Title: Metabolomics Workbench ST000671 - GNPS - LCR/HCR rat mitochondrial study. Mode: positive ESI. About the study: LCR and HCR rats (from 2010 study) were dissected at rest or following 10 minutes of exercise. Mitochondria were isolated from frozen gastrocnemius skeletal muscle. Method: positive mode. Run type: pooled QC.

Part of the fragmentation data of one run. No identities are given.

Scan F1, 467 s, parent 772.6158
# very strong, 70-100%
772.6171
# medium, 10-30%
184.0721
# weak, 0-10%
713.4592

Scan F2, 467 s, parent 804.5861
# very strong, 70-100%
413.2619
# strong, 30-70%
184.0690, 385.2724, 414.2643
# medium, 10-30%
420.3194, 745.4785, 746.6157
# weak, 0-10%
237.0885, 414.2845, 651.5345

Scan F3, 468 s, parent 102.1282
# very strong, 70-100%
102.1306
# medium, 10-30%
60.0481, 60.0837
# weak, 0-10%
53.0056, 58.0686, 74.0987

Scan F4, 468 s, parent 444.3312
# very strong, 70-100%
427.3049
# strong, 30-70%
315.1856
# weak, 0-10%
165.0891, 413.8099

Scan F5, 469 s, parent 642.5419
# very strong, 70-100%
385.2708
# strong, 30-70%
642.5447
# medium, 10-30%
625.5173
# weak, 0-10%
240.2709

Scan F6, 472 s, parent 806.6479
# very strong, 70-100%
806.6429
# medium, 10-30%
184.0733
# weak, 0-10%
124.9983, 387.2905, 420.3102, 420.3284, 623.4808, 665.5689, 665.5983, 743.4194

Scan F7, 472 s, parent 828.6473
# very strong, 70-100%
645.4825, 828.6567
# strong, 30-70%
769.4866, 811.6119
# medium, 10-30%
197.0848, 648.6371, 666.6383, 793.6038, 793.6302, 810.6779
# weak, 0-10%
124.9985, 163.1608, 623.4967, 629.5431, 666.6492, 769.5070, 825.9091

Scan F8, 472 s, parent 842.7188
# very strong, 70-100%
842.7217
# weak, 0-10%
133.0903, 184.0656, 184.0800

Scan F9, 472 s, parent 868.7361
# very strong, 70-100%
630.6105
# strong, 30-70%
184.0709, 751.6061, 783.5598, 792.6970, 809.5210, 810.5902
# medium, 10-30%
792.6433, 810.5643, 810.6028, 810.6317
# weak, 0-10%
59.0687, 781.5797

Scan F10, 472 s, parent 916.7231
# very strong, 70-100%
429.3703
# weak, 0-10%
165.0910, 863.5482, 899.7299

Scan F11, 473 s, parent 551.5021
# very strong, 70-100%
551.5043
# weak, 0-10%
123.1135

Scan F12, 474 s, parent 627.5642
# very strong, 70-100%
627.5736
# medium, 10-30%
59.0592
# weak, 0-10%
311.2310

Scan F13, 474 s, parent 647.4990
# very strong, 70-100%
647.4998
# medium, 10-30%
647.3288, 647.3619
# weak, 0-10%
647.4437, 647.5640

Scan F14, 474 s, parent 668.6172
# very strong, 70-100%
385.2769, 668.6237
# medium, 10-30%
100.1144
# weak, 0-10%
83.0867, 131.0872, 157.0956, 651.5569

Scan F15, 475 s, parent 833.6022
# very strong, 70-100%
833.5969
# weak, 0-10%
184.0751, 651.5443, 746.5973, 773.4865, 773.5662, 774.5115

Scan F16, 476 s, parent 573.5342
# very strong, 70-100%
573.5331
# medium, 10-30%
500.4392
# weak, 0-10%
59.0638, 123.1180

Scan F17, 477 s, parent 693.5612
# very strong, 70-100%
321.2052, 633.4735
# strong, 30-70%
264.2679, 295.1923, 576.5690, 594.5876
# medium, 10-30%
377.2460
# weak, 0-10%
633.5059

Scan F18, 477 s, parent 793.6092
# very strong, 70-100%
652.5352
# strong, 30-70%
793.6000
# medium, 10-30%
184.0734
# weak, 0-10%
197.0820, 608.5649, 613.5952, 651.5250, 733.4888

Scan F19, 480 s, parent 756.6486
# very strong, 70-100%
184.0759
# strong, 30-70%
697.4971
# medium, 10-30%
136.0537

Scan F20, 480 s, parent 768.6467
# very strong, 70-100%
627.5283
# strong, 30-70%
768.6371
# weak, 0-10%
100.1114, 184.0732, 341.3008, 368.1969, 653.5483, 709.4913

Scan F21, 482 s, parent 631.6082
# very strong, 70-100%
631.6102
# weak, 0-10%
100.1112, 558.5251

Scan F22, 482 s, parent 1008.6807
# very strong, 70-100%
1008.6736
# medium, 10-30%
651.5489, 727.4656, 948.6102
# weak, 0-10%
617.6033, 618.4981, 618.5280, 618.5964, 651.5238, 668.5504, 838.5961

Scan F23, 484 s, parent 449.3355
# very strong, 70-100%
59.0657
# medium, 10-30%
59.0593

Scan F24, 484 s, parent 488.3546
# very strong, 70-100%
488.3582
# medium, 10-30%
359.2040, 471.3285
# weak, 0-10%
89.0618, 147.0794, 471.3535

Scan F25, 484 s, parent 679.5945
# very strong, 70-100%
679.5869
# medium, 10-30%
59.0629
# weak, 0-10%
88.1121, 198.0856

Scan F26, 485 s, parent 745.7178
# very strong, 70-100%
628.6108
# strong, 30-70%
100.1125, 604.5417, 628.5914, 646.6204
# medium, 10-30%
262.2536, 264.2691, 610.5883, 651.5202, 728.5485, 745.7288
# weak, 0-10%
83.0913, 184.0751, 280.2782, 282.2796, 604.5152

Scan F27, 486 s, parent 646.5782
# very strong, 70-100%
628.5997
# medium, 10-30%
262.2523, 264.2699, 387.2838, 629.5485
# weak, 0-10%
262.2683, 610.5815, 610.6027

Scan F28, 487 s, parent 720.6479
# very strong, 70-100%
579.5339, 720.6439
# medium, 10-30%
100.1121, 320.2014, 605.5433
# weak, 0-10%
184.0692, 319.2007, 490.4078

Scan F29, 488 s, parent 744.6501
# very strong, 70-100%
603.5365
# medium, 10-30%
184.0715, 184.0809, 744.6396
# weak, 0-10%
603.4978

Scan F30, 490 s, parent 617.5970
# very strong, 70-100%
617.5941
# medium, 10-30%
544.5025
# weak, 0-10%
103.1352, 123.1174, 433.4425, 478.4670

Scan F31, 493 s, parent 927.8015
# very strong, 70-100%
810.6813
# strong, 30-70%
537.3975, 648.6290
# medium, 10-30%
509.3723, 630.6234, 828.6819, 867.6304
# weak, 0-10%
264.2720, 413.2780, 448.3411, 449.3492, 508.3507, 508.3759, 618.6119, 630.5984, 652.5297, 828.6484, 828.7215, 867.6841, 892.7170, 918.6307, 919.1141

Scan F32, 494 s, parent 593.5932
# very strong, 70-100%
593.5900
# strong, 30-70%
310.3128
# medium, 10-30%
309.3241
# weak, 0-10%
327.3352

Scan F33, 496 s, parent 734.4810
# very strong, 70-100%
734.4868
# strong, 30-70%
184.0735, 609.2560, 651.5472, 658.3900, 658.4183
# medium, 10-30%
327.0762, 616.1962, 616.6115, 669.3759, 699.4005
# weak, 0-10%
100.1156

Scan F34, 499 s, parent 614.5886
# very strong, 70-100%
579.5334
# strong, 30-70%
313.2739, 341.3055
# medium, 10-30%
327.2913
# weak, 0-10%
100.1119, 597.5422

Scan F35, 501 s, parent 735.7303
# very strong, 70-100%
735.7195
# strong, 30-70%
184.0716, 652.5220, 653.5266
# medium, 10-30%
88.1140, 500.4040, 612.5917, 630.5869, 630.6223, 636.6123, 648.6430, 651.5355
# weak, 0-10%
627.5425

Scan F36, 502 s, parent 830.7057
# very strong, 70-100%
668.6500
# strong, 30-70%
184.0727, 650.6436, 771.4788
# medium, 10-30%
197.0802, 198.0835, 533.4193, 632.6309, 647.4982, 795.6205, 813.6426
# weak, 0-10%
159.1197, 237.1124, 284.2897, 531.3979, 531.4263, 533.4376, 601.5267, 603.5385, 689.6372, 723.3251

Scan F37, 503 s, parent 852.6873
# very strong, 70-100%
852.6783
# weak, 0-10%
184.0655, 184.0762, 603.5366, 651.5358, 765.6286, 778.5844, 792.5109, 793.5363, 794.5792, 822.4899

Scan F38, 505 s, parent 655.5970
# very strong, 70-100%
550.5095, 637.6374
# strong, 30-70%
59.0622

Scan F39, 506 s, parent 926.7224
# very strong, 70-100%
926.7305
# medium, 10-30%
629.4851
# weak, 0-10%
201.0292, 243.0722, 407.1863, 407.2006, 599.5105, 629.4505, 827.7087, 838.6454, 866.5264, 909.7189

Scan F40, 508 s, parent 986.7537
# very strong, 70-100%
986.7599
# medium, 10-30%
607.5107
# weak, 0-10%
279.2767, 282.2768, 395.3542, 602.4918, 627.5323, 652.5279, 926.5340, 926.5705, 926.6038, 977.6115, 977.6534

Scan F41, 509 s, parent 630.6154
# very strong, 70-100%
630.6129
# medium, 10-30%
264.2664
# weak, 0-10%
100.1107, 264.2928, 282.2686, 357.3159, 600.6237

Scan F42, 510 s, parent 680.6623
# very strong, 70-100%
663.4527
# strong, 30-70%
607.3913
# medium, 10-30%
407.3124, 495.2669, 551.3341, 575.5060
# weak, 0-10%
379.2833, 383.3165, 439.2073

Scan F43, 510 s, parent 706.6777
# very strong, 70-100%
706.6816
# weak, 0-10%
59.0612, 184.0720, 409.3325, 591.5392, 602.3785, 618.3785, 629.5501

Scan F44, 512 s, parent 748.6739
# very strong, 70-100%
385.2735, 631.6187
# strong, 30-70%
364.2669, 748.6700
# medium, 10-30%
262.2555, 630.6040, 630.6203, 649.6304
# weak, 0-10%
100.1157, 184.0765, 263.2594, 279.2675, 393.3634, 607.4941, 607.5179, 607.5690, 613.6204, 648.6187, 651.5250

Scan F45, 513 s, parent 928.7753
# very strong, 70-100%
928.7833
# medium, 10-30%
537.4014, 538.4006, 631.4727
# weak, 0-10%
88.1171, 102.1302, 133.0893, 175.0910, 177.1176, 831.5264, 911.6246

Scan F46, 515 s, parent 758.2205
# very strong, 70-100%
758.2184
# medium, 10-30%
281.0512, 503.1017
# weak, 0-10%
147.0646, 184.0737, 207.0334, 221.0835, 265.0177, 266.9997, 324.9891, 326.9671, 341.0181, 355.0699, 369.1209, 415.0325, 415.0518, 429.0881, 741.1940, 755.7935

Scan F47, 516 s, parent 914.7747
# very strong, 70-100%
914.7632
# weak, 0-10%
88.1131, 100.1135, 184.0674, 577.5204, 809.6180, 829.5261, 832.5838, 870.6062, 911.8308

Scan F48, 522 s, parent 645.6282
# very strong, 70-100%
645.6320
# weak, 0-10%
89.0624, 133.0913, 222.1381, 459.2810, 460.2823, 515.3430

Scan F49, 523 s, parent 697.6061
# very strong, 70-100%
697.6021
# strong, 30-70%
582.5461
# weak, 0-10%
59.0646, 100.1091, 101.1164, 580.5345, 599.5049, 603.5369, 632.4235

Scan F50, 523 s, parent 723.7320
# very strong, 70-100%
723.7405
# strong, 30-70%
608.5807
# medium, 10-30%
88.1104, 264.2690, 663.4459, 663.4703, 706.5193
# weak, 0-10%
59.0633, 184.0766, 607.4058, 608.5504, 618.6319, 663.4284, 706.4961

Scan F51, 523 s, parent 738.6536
# very strong, 70-100%
738.6504
# medium, 10-30%
100.1142, 580.5255
# weak, 0-10%
262.1833, 466.3565, 623.4974

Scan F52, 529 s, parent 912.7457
# very strong, 70-100%
877.7224
# medium, 10-30%
812.5966
# weak, 0-10%
88.1156, 100.1146, 597.4861, 599.4708, 599.5113, 651.5316, 859.7195, 877.7563

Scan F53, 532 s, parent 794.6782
# very strong, 70-100%
653.5496, 794.6766
# medium, 10-30%
184.0764, 235.1001, 387.2948, 493.3806, 652.5262
# weak, 0-10%
132.1380, 145.0915, 159.1152, 197.0782, 264.2563, 495.3927, 521.4190, 605.5553

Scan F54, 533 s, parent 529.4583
# very strong, 70-100%
529.4653
# weak, 0-10%
487.4405, 487.4623

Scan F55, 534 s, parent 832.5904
# very strong, 70-100%
832.5844
# strong, 30-70%
355.0651
# medium, 10-30%
184.0737
# weak, 0-10%
146.9802, 267.0031, 281.0521, 503.1029, 649.5139

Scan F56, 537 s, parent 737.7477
# very strong, 70-100%
737.7471
# medium, 10-30%
88.1134, 579.5325, 632.6307, 650.6360, 702.5762
# weak, 0-10%
100.1115, 179.0013, 179.9985, 180.9792, 263.2708, 264.2708, 431.2702, 431.2917, 432.2865, 684.5613, 702.5535, 702.5931, 720.5038, 720.5888

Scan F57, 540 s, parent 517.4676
# very strong, 70-100%
517.4709
# weak, 0-10%
123.1162

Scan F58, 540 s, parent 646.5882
# very strong, 70-100%
264.2718
# medium, 10-30%
100.1097, 184.0791, 282.2762, 628.6451
# weak, 0-10%
95.0896, 131.0676

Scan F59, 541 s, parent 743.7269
# very strong, 70-100%
599.5148, 743.7253
# strong, 30-70%
100.1156, 601.5085
# medium, 10-30%
184.0756, 600.5023, 601.5334, 725.6168
# weak, 0-10%
221.0527, 602.5400

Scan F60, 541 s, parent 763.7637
# very strong, 70-100%
646.6490
# strong, 30-70%
184.0737, 664.6542, 763.7623
# medium, 10-30%
264.2701
# weak, 0-10%
185.0742, 252.2736, 628.6503, 664.4488

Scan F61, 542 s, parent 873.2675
# very strong, 70-100%
873.2655
# strong, 30-70%
184.0727
# weak, 0-10%
59.0626

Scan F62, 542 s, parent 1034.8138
# very strong, 70-100%
1034.8033
# strong, 30-70%
627.5399
# weak, 0-10%
341.3064, 601.5029, 735.4973, 737.5159, 939.5544

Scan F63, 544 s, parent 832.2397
# very strong, 70-100%
832.2435
# medium, 10-30%
355.0688
# weak, 0-10%
184.0747, 221.0890, 266.9961, 281.0522, 326.9551, 341.0143, 400.9907, 415.0383, 429.1114, 503.1008, 577.1232, 601.5278
